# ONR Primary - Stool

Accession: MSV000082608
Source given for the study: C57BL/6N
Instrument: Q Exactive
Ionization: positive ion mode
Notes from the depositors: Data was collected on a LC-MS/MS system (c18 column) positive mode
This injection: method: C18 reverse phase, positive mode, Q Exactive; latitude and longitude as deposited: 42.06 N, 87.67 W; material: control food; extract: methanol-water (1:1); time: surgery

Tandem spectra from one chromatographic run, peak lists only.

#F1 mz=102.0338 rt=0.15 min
data = {97.0075: 0.48, 84.9597: 1.00, 78.9971: 0.07, 74.0602: 0.06, 71.9521: 0.17, 60.9580: 0.07, 60.0447: 0.05, 56.9652: 0.27}

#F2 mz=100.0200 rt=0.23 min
data = {95.0188: 0.12, 84.0808: 0.07, 83.0142: 0.05, 82.0138: 1.00, 78.0093: 0.04, 77.0085: 0.69, 59.9990: 0.06, 59.9545: 0.05, 58.9982: 0.93, 58.9537: 0.71}

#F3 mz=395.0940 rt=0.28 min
data = {395.0927: 1.00, 287.0243: 0.06, 275.0239: 0.26, 233.0634: 0.07, 214.9486: 0.04, 214.0746: 0.03, 203.0530: 0.04, 201.0360: 0.04, 188.0453: 0.03, 187.0448: 0.13, 180.9044: 0.04, 170.9426: 0.07, 169.0344: 0.21, 165.2106: 0.03, 161.0277: 0.04, 159.0507: 0.03}

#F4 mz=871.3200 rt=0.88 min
data = {205.0970: 0.40, 189.0733: 0.04, 188.0703: 1.00, 146.0600: 0.16, 85.0282: 0.03}

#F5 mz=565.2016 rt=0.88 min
data = {553.3812: 0.07, 499.0104: 0.07, 387.2318: 0.06, 347.8385: 0.05, 205.0973: 0.25, 188.0702: 1.00, 187.0817: 0.06, 146.0593: 0.11, 134.0959: 0.22, 130.8809: 0.06, 118.0870: 0.05, 82.8661: 0.05}

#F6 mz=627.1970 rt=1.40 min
data = {498.1552: 0.03, 352.0894: 0.04, 351.0860: 1.00, 351.0428: 0.03, 334.0583: 0.07, 333.0748: 0.54, 315.0659: 0.07, 288.0534: 0.03, 240.0539: 0.26, 222.0435: 0.59, 186.0079: 0.06, 86.0965: 0.06, 56.9654: 0.06}

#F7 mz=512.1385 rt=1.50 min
data = {512.1373: 1.00, 428.3911: 0.07, 380.0115: 0.06, 365.1115: 0.06, 351.0862: 0.07, 347.0960: 0.14, 231.1008: 0.06, 133.1609: 0.06, 129.1384: 0.11, 112.1118: 0.10, 110.1098: 0.05, 110.1023: 0.05, 108.8464: 0.05, 84.0807: 0.12, 70.0654: 0.06, 55.9727: 0.05}

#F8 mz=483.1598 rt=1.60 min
data = {483.1554: 0.70, 472.2687: 0.06, 450.6893: 0.07, 363.1112: 0.35, 339.1105: 0.71, 322.1053: 0.11, 321.1005: 1.00, 303.0880: 0.13, 295.0821: 0.06, 230.9993: 0.06, 112.8459: 0.05, 70.0653: 0.08}

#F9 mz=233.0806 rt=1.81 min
data = {233.0787: 0.67, 205.0855: 0.69, 191.0701: 0.30, 190.0620: 0.13, 189.0912: 0.08, 187.0753: 0.33, 186.0916: 0.46, 177.0904: 0.08, 177.0545: 1.00, 175.0754: 0.28, 174.0673: 0.23, 157.0649: 0.10, 145.0647: 0.26, 137.0597: 0.65, 131.0489: 0.09, 104.0703: 0.09, 86.0965: 0.09, 72.0810: 0.13}

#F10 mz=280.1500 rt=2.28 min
data = {280.1531: 0.23, 262.1437: 0.08, 234.1489: 0.07, 222.0842: 0.07, 221.0808: 1.00, 216.1387: 0.05, 177.0545: 0.20, 147.0915: 0.04, 145.0282: 0.08, 108.0443: 0.18}

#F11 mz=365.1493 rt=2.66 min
data = {365.1543: 0.23, 348.1180: 0.04, 347.1389: 0.04, 291.0642: 0.08, 266.0888: 0.08, 265.0855: 1.00, 247.0749: 0.05, 219.0808: 0.04, 146.0361: 0.12, 145.0283: 0.08, 120.0570: 0.45, 119.0490: 0.61, 91.0542: 0.14}

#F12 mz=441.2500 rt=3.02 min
data = {441.2476: 0.15, 423.2169: 0.08, 295.2097: 0.08, 294.2072: 0.57, 293.2046: 0.51, 292.2013: 0.22, 277.1807: 0.20, 276.1741: 0.14, 222.1317: 0.11, 206.1078: 0.63, 205.1053: 1.00, 204.1210: 0.09, 204.1021: 0.73, 149.0495: 0.42, 148.0473: 0.93, 147.0439: 0.98, 73.0843: 0.15, 72.0810: 0.47}

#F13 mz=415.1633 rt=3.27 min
data = {415.1624: 0.24, 263.0798: 0.49, 246.0729: 0.04, 245.0694: 1.00, 227.0589: 0.31, 209.0481: 0.03, 181.0494: 0.20}

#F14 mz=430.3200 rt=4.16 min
data = {413.3049: 0.04, 271.2054: 0.18, 253.1945: 0.09, 157.1010: 0.04, 118.0862: 1.00, 109.1011: 0.03}

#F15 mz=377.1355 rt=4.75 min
data = {377.1361: 1.00, 359.2223: 0.55, 160.0174: 0.15, 135.1159: 0.19, 133.1015: 0.19, 119.0853: 0.24, 107.0849: 0.21, 95.0853: 0.27, 93.0697: 0.21, 86.0603: 0.17, 70.0654: 0.19, 67.0548: 0.15, 59.9838: 0.16}

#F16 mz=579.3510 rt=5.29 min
data = {579.3513: 1.00, 335.2193: 0.41, 317.2077: 0.06, 284.3009: 0.05, 267.1205: 0.31, 184.0733: 0.22, 180.9997: 0.05, 172.1966: 0.04, 106.1425: 0.04, 86.0962: 0.04, 57.0429: 0.03}

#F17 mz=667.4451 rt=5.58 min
data = {667.4425: 0.04, 394.2263: 0.05, 372.2137: 0.10, 371.2101: 0.64, 354.2009: 0.07, 353.2006: 1.00, 335.1895: 0.03, 259.1211: 0.22, 241.1109: 0.31}

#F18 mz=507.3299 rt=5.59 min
data = {507.3292: 1.00, 335.2224: 0.06, 333.1995: 0.09, 331.0824: 0.12, 306.3403: 0.06, 287.7727: 0.07, 277.2155: 0.06, 247.7978: 0.07, 149.0956: 0.08, 135.1163: 0.05, 121.1013: 0.08, 111.0803: 0.10, 109.1014: 0.07, 105.0692: 0.07, 93.0700: 0.07, 81.0699: 0.06, 70.9600: 0.04, 69.0703: 0.05}

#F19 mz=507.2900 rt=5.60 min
data = {507.2913: 1.00, 483.0925: 0.07, 333.2046: 0.09, 332.0813: 0.06, 331.0813: 0.08, 188.9057: 0.08, 184.0738: 0.10, 131.0850: 0.08, 109.1012: 0.07, 107.0852: 0.06, 100.0426: 0.06, 97.1013: 0.09, 95.0855: 0.13, 92.0502: 0.06, 81.0701: 0.09, 67.0545: 0.10, 65.9727: 0.06, 58.0675: 0.05}

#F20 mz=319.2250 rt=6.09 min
data = {319.2242: 1.00, 301.2162: 0.11, 229.1240: 0.07, 195.0653: 0.07, 142.8815: 0.07, 135.1169: 0.09, 121.1008: 0.10, 121.0645: 0.11, 119.0861: 0.08, 109.8858: 0.06, 109.1013: 0.08, 107.0853: 0.08, 105.0702: 0.08, 95.0854: 0.12, 93.0697: 0.11, 83.0853: 0.07, 81.0699: 0.08, 69.0702: 0.13}

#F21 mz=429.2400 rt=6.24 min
data = {429.2422: 0.05, 394.2625: 0.06, 393.2613: 1.00, 341.9567: 0.03, 261.2208: 0.04, 202.1198: 0.03, 169.0257: 0.27, 121.1006: 0.04, 112.9995: 0.16, 97.1010: 0.03, 97.0648: 0.04, 95.0853: 0.05, 81.0701: 0.04}

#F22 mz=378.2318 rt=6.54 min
data = {378.2324: 0.13, 356.2197: 0.04, 355.2159: 0.41, 338.2075: 0.08, 337.2047: 1.00, 336.1720: 0.08, 320.1983: 0.04, 319.1940: 0.76, 317.2084: 0.15, 259.1214: 0.12, 241.1103: 0.15, 93.0698: 0.04}

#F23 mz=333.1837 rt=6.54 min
data = {315.2316: 0.66, 289.1793: 0.93, 287.1548: 0.63, 262.2534: 1.00, 253.1127: 0.81, 196.7931: 0.64, 135.1165: 0.58, 130.0780: 0.55, 119.0854: 0.81, 116.8775: 0.51, 109.1013: 0.73, 107.0858: 0.98, 105.0701: 0.69, 83.0858: 0.65, 81.0704: 0.94, 69.0704: 0.96, 56.9193: 0.43}

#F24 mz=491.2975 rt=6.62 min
data = {317.2076: 0.89, 286.7971: 0.15, 197.0783: 1.00, 194.7904: 0.12, 120.0112: 0.14, 71.0858: 0.16}

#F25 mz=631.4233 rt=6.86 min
data = {631.4219: 0.04, 371.2107: 0.04, 354.2041: 0.04, 353.1995: 1.00, 335.1883: 0.67, 271.1214: 0.03, 269.1046: 0.08, 253.1097: 0.15}

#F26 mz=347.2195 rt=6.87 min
data = {347.2216: 1.00, 247.8628: 0.08, 225.7655: 0.08, 145.1013: 0.09, 95.0853: 0.09, 94.0297: 0.08, 93.0695: 0.09, 81.0700: 0.11}

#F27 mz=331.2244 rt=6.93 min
data = {331.2241: 1.00, 313.1761: 0.06, 275.1245: 0.05, 263.1270: 0.04, 191.1019: 0.04, 115.0745: 0.04, 83.9631: 0.04, 69.0702: 0.04, 57.0702: 0.04}

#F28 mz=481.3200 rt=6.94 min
data = {425.8850: 0.43, 240.1597: 0.72, 194.1536: 0.51, 188.9942: 0.45, 137.0959: 0.63, 119.0855: 0.69, 97.1007: 0.50, 95.0854: 1.00, 93.0699: 0.47, 83.0856: 0.73, 81.0701: 0.68, 69.0698: 0.36, 67.0546: 0.45, 62.8858: 0.32}

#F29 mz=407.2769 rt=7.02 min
data = {407.2784: 0.15, 334.1543: 0.14, 333.1508: 1.00, 331.1349: 0.15, 329.1218: 0.10, 169.0261: 0.43, 112.9997: 0.19, 83.0858: 0.04, 81.0700: 0.04, 72.9375: 0.04}

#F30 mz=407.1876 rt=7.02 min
data = {407.1844: 0.12, 334.1533: 0.10, 333.1505: 1.00, 331.1349: 0.14, 329.1202: 0.04, 241.0513: 0.03, 169.0260: 0.34, 112.9999: 0.17, 90.9475: 0.05, 81.0698: 0.03, 72.9372: 0.04}

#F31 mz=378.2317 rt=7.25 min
data = {378.2288: 0.04, 373.2261: 0.09, 356.2165: 0.08, 355.2153: 1.00, 338.2081: 0.03, 337.2046: 0.78, 319.1935: 0.05, 240.0355: 0.03, 231.0903: 0.13, 229.0743: 0.08, 213.0796: 0.31}

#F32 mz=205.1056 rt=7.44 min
data = {163.0977: 0.04, 154.9901: 0.09, 131.9741: 0.42, 121.1012: 0.04, 114.0551: 0.04, 113.9636: 1.00, 90.9476: 0.05, 72.9374: 0.11}

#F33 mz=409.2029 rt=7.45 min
data = {409.2037: 0.04, 376.1904: 0.03, 336.1692: 0.12, 335.1663: 1.00, 333.1505: 0.23, 331.1342: 0.08, 255.0666: 0.04, 237.0561: 0.03, 146.9741: 0.03, 72.9374: 0.04}

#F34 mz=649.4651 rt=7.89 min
data = {649.4626: 0.15, 377.4203: 0.04, 351.2144: 0.37, 321.2401: 0.17, 319.2247: 0.14, 281.1353: 0.20, 251.1248: 0.45, 235.1285: 0.04, 234.1224: 0.15, 221.1150: 1.00, 209.1149: 0.17, 207.0999: 0.05, 195.0993: 0.64, 191.1408: 0.04, 177.1236: 0.04, 152.0585: 0.04, 138.0710: 0.03, 79.0046: 0.03}

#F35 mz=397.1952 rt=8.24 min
data = {397.1956: 1.00, 374.2065: 0.07, 351.1827: 0.11, 333.1769: 0.15, 191.0012: 0.15, 189.0051: 0.08, 176.9855: 0.15, 175.0060: 0.10, 147.0104: 0.10, 142.1226: 0.08, 124.8560: 0.07, 121.9861: 0.06, 118.9672: 0.13, 62.9819: 0.11}

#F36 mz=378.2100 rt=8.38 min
data = {378.2112: 0.08, 356.1946: 0.08, 355.1930: 0.88, 353.1783: 0.07, 338.1851: 0.11, 337.1821: 1.00, 336.1729: 0.06, 335.1666: 0.62, 333.1510: 0.19, 257.0830: 0.06, 240.0360: 0.04, 237.0570: 0.06, 90.9477: 0.06, 72.9373: 0.09, 70.9579: 0.04}

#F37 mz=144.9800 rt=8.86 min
data = {144.9820: 0.05, 121.9660: 1.00, 103.9554: 0.09, 62.9294: 0.20}

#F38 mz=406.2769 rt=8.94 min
data = {406.2774: 0.31, 365.2132: 0.10, 360.3251: 0.10, 126.0371: 1.00}

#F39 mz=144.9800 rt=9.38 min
data = {144.9821: 0.06, 121.9661: 1.00, 103.9555: 0.11, 62.9294: 0.22}

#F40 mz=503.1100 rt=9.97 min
data = {415.0384: 0.11, 359.0272: 0.07, 344.9759: 0.24, 300.0616: 0.11, 299.0611: 1.00, 283.0304: 0.10, 281.0506: 0.14, 239.0948: 0.19, 167.0553: 0.75, 149.0448: 0.28, 91.0573: 0.36, 73.0470: 0.18}

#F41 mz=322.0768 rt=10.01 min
data = {300.0610: 0.15, 299.0613: 1.00, 283.0296: 0.14, 281.0508: 0.11, 266.9986: 0.04, 91.9149: 0.04}

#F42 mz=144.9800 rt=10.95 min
data = {144.9817: 0.04, 121.9661: 1.00, 120.9648: 0.06, 103.9554: 0.09, 62.9294: 0.21}

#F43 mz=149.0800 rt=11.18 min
data = {149.0821: 1.00, 131.0142: 0.03, 122.0712: 0.05, 109.0753: 0.03, 108.0555: 0.04, 94.9207: 0.03, 81.0039: 0.04}

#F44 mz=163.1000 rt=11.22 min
data = {163.0977: 1.00, 140.0810: 0.04, 122.0712: 0.31, 121.0759: 0.06}

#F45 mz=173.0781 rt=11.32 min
data = {173.0786: 1.00, 148.9600: 0.09, 106.1153: 0.07, 73.9885: 0.06, 59.0495: 0.08, 57.0703: 0.07}

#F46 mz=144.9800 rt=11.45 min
data = {144.9820: 0.05, 121.9660: 1.00, 103.9556: 0.08, 62.9294: 0.18}

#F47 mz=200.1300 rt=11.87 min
data = {200.1292: 0.35, 182.1173: 0.04, 177.9558: 0.04, 158.9858: 0.05, 155.9744: 0.04, 135.9700: 0.31, 117.9594: 1.00, 115.9641: 0.08, 100.0757: 0.03, 94.9433: 0.04, 76.9331: 0.14, 74.0966: 0.09}
